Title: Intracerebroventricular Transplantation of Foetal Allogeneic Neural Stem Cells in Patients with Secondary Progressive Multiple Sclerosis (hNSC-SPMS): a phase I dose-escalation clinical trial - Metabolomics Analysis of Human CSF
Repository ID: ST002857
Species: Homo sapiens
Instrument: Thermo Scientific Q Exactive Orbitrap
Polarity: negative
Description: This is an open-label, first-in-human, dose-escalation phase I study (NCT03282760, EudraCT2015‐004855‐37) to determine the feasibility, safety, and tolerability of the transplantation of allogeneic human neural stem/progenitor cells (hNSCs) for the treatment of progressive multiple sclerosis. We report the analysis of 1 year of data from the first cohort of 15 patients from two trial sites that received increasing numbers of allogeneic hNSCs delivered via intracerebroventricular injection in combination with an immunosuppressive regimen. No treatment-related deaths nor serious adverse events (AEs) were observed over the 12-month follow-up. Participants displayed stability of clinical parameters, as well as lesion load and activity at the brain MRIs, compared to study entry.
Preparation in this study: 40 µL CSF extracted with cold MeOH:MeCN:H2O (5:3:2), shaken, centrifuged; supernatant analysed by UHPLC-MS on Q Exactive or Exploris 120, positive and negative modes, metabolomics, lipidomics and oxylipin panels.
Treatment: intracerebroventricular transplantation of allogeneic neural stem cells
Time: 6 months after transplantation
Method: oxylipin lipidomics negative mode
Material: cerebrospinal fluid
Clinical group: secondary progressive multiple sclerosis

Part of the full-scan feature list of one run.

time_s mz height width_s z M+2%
118 236.1404 4.4e4 66 - -
118 263.1515 2.3e4 12 - -
118 327.9224 2.3e4 37 - -
118 231.9675 2.0e4 14 - -
119 181.0710 1.9e4 20 - -
120 213.0014 2.1e4 10 - -
120 396.8911 2.1e4 25 - -
120 184.9154 2.0e4 10 - -
121 583.2565 2.8e4 2 - -
121 216.8534 4.4e4 92 - -
122 273.0983 3.9e4 23 - -
122 169.0499 2.3e4 57 - -
123 288.0893 2.5e4 2 - -
123 142.9951 2.1e4 65 - -
124 165.0185 4.4e4 39 - -
124 224.0926 2.6e4 15 - -
124 118.9256 7.1e4 2 - -
124 226.9971 3.1e4 39 - -
124 187.9411 2.4e4 104 - -
124 297.1344 3.9e4 6 - -
124 343.1399 3.1e4 4 - -
125 199.0218 2.6e4 49 - -
125 170.0814 2.1e4 10 - -
126 144.0445 4.0e4 103 - -
126 261.1354 3.8e4 50 - -
127 249.9781 1.0e5 8 - -
127 543.2813 2.9e4 3 - -
128 127.0389 3.6e4 78 - -
128 551.1481 5.0e4 89 - -
128 241.1084 3.3e4 52 - -
129 310.9630 5.4e4 6 - -
129 291.9031 3.0e4 5 - -
129 271.1189 2.5e4 31 - -
129 255.0107 2.3e5 5 - -
129 431.9613 1.9e5 4 1 -
129 307.9478 1.2e5 5 - -
129 382.0053 1.1e5 3 1 -
129 220.9755 9.1e4 5 - -
129 243.1237 6.1e4 13 - -
129 375.0532 5.4e4 3 - -
129 223.9737 5.1e4 3 - -
129 199.0971 5.1e4 42 - -
129 307.9319 4.9e4 4 - -
129 731.1775 4.4e4 146 - -
129 289.9059 4.4e4 5 - -
129 511.1165 3.8e4 145 - -
129 279.0307 3.1e4 3 - -
129 229.0113 2.5e4 4 - -
129 441.9589 2.4e4 2 - -
129 256.9335 2.4e4 3 - -
129 256.2363 2.1e4 78 - -
129 378.9186 2.0e4 43 - -
130 264.9659 2.7e5 4 - -
130 211.0459 2.4e5 3 - -
130 281.0100 1.3e5 5 - -
130 451.9881 9.0e4 3 - -
130 143.0703 8.5e4 180 - -
130 253.0149 8.2e4 4 - -
130 419.9775 6.5e4 3 - -
130 407.9842 6.1e4 3 - -
130 355.0472 5.9e4 3 - -
130 308.9305 5.4e4 4 - -
130 267.9640 5.4e4 4 - -
130 227.0155 5.3e4 4 - -
130 304.9326 4.6e4 3 - -
130 209.0666 4.6e4 75 - -
130 278.9943 4.2e4 5 - -
130 213.0773 3.3e4 46 - -
130 349.9171 2.9e4 5 - -
130 326.9254 2.8e4 5 - -
130 335.8886 2.7e4 5 - -
130 381.0263 2.7e4 4 - -
130 212.0453 2.5e4 2 - -
130 321.9998 2.5e4 6 - -
130 149.0597 2.1e4 22 - -
130 324.9250 2.1e4 3 - -
130 329.1609 2.0e4 13 - -
130 310.9313 8.8e4 5 - -
130 247.9632 7.8e4 5 - -
130 118.9256 7.1e4 23 - -
130 254.9367 5.9e4 5 - -
130 499.9492 4.4e4 5 - -
130 151.0391 2.8e4 28 - -
130 286.9698 2.8e4 96 - -
130 539.2499 2.7e4 3 - -
130 306.9307 2.6e4 4 - -
130 165.2611 2.4e4 3 - -
130 305.9689 2.3e4 3 - -
130 204.9660 2.2e4 80 - -
130 312.9345 2.2e4 3 - -
130 239.4451 1.9e4 3 - -
130 173.0812 7.8e4 87 - -
130 301.9317 5.2e4 6 - -
130 421.9741 3.1e4 3 - -
130 265.9653 3.1e4 5 - -
131 299.9346 1.3e5 6 - -
131 227.0923 4.6e4 17 - -
131 311.9604 3.1e4 8 - -
131 307.9683 2.9e4 5 - -
131 541.2657 1.9e5 3 1 -
131 307.9842 1.0e5 6 - -
131 269.1509 2.2e4 84 - -
131 315.1451 2.2e4 15 - -
131 281.9685 5.2e4 7 - -
131 359.9459 4.6e4 5 - -
131 171.9460 2.5e4 54 - -
132 135.0441 6.5e4 150 - -
132 355.9873 6.3e4 6 - -
132 257.1032 4.6e4 20 - -
132 155.1068 3.0e4 20 - -
132 168.9885 2.8e4 17 - -
132 197.0816 2.3e4 39 - -
132 407.2077 5.1e4 2 - -
132 422.0708 3.5e4 2 - -
132 225.1129 2.9e4 22 - -
133 348.0337 3.0e4 2 - -
133 185.0996 3.0e4 2 - -
133 292.9869 2.3e4 45 - -
133 409.2234 3.0e4 2 - -
133 211.0973 2.4e4 32 - -
134 169.0861 3.3e4 88 - -
134 138.0185 7.0e4 4 - -
134 168.0293 2.4e4 2 - -
135 283.1188 2.0e4 17 - -
135 539.2499 1.9e5 2 1 -
135 153.0911 4.0e4 15 - -
135 495.2237 3.8e4 3 - -
135 125.0960 2.8e4 17 - -
135 323.9616 2.7e4 2 - -
135 324.9916 2.7e4 1 - -
135 214.1444 2.1e4 8 - -
135 277.0156 2.2e5 2 - -
135 228.9937 1.7e5 3 - -
135 226.0064 1.7e5 3 - -
135 242.0376 1.6e5 3 1 -
135 535.9966 1.6e5 2 1 25
135 329.9272 1.5e5 3 - -
135 223.3759 1.5e5 2 - -
135 287.0446 1.5e5 3 - -
135 339.9559 1.3e5 3 - -
135 227.0041 1.2e5 3 - -
135 279.0127 1.0e5 3 - -
135 343.9618 9.0e4 3 - -
135 485.9776 8.7e4 3 1 -
135 291.0160 7.5e4 2 - -
135 296.9587 6.7e4 2 - -
135 340.9647 6.1e4 2 - -
135 311.0027 5.4e4 3 - -
135 331.9243 5.3e4 3 - -
135 309.0139 5.3e4 2 - -
135 459.9989 4.3e4 2 - -
135 285.0034 4.2e4 3 - -
135 213.1129 4.1e4 37 - -
135 239.0900 4.0e4 15 - -
135 507.9593 3.6e4 2 - -
135 333.9333 3.6e4 2 - -
135 297.9565 3.4e4 2 - -
135 298.9541 3.4e4 2 - -
135 331.0089 3.2e4 3 - -
135 278.0147 3.1e4 3 - -
135 118.9315 3.0e4 71 - -
135 335.9607 2.9e4 13 - -
135 299.1501 2.8e4 22 - -
135 236.9120 2.8e4 71 - -
135 216.9662 2.8e4 13 - -
135 552.1489 2.6e4 71 - -
135 419.0511 2.4e4 23 - -
135 659.1565 2.3e4 40 - -
135 367.9007 2.3e4 2 - -
135 263.0086 2.2e4 36 - -
136 187.0969 2.1e5 15 1 -
136 132.9906 1.5e5 3 - -
136 222.6783 9.3e4 3 - -
136 222.6833 7.3e4 3 - -
136 365.9036 4.6e4 2 - -
136 166.9928 3.8e4 3 - -
136 283.0862 3.6e4 2 - -
136 331.0711 3.1e4 2 - -
136 297.2437 3.0e4 132 - -
136 342.9640 2.9e4 2 - -
136 210.9499 2.3e4 63 - -
136 239.4457 2.1e4 7 - -
136 207.9307 4.1e4 64 - -
136 285.1345 2.0e4 21 - -
136 209.0789 5.4e4 13 - -
136 189.9563 2.3e4 56 - -
137 200.9486 2.2e4 62 - -
137 409.2232 4.1e4 2 - -
137 150.0009 2.0e4 2 - -
138 145.0859 6.5e4 67 - -
138 335.9165 2.3e4 41 - -
138 171.1018 2.0e5 26 1 -
139 259.0827 6.4e4 6 - -
139 501.0871 2.3e4 81 - -
139 277.0935 2.1e4 3 - -
139 506.0369 7.5e4 3 1 -
139 406.0209 6.9e4 3 - -
139 361.0235 6.2e4 3 - -
139 261.5390 5.8e4 2 - -
139 341.0646 4.8e4 3 - -
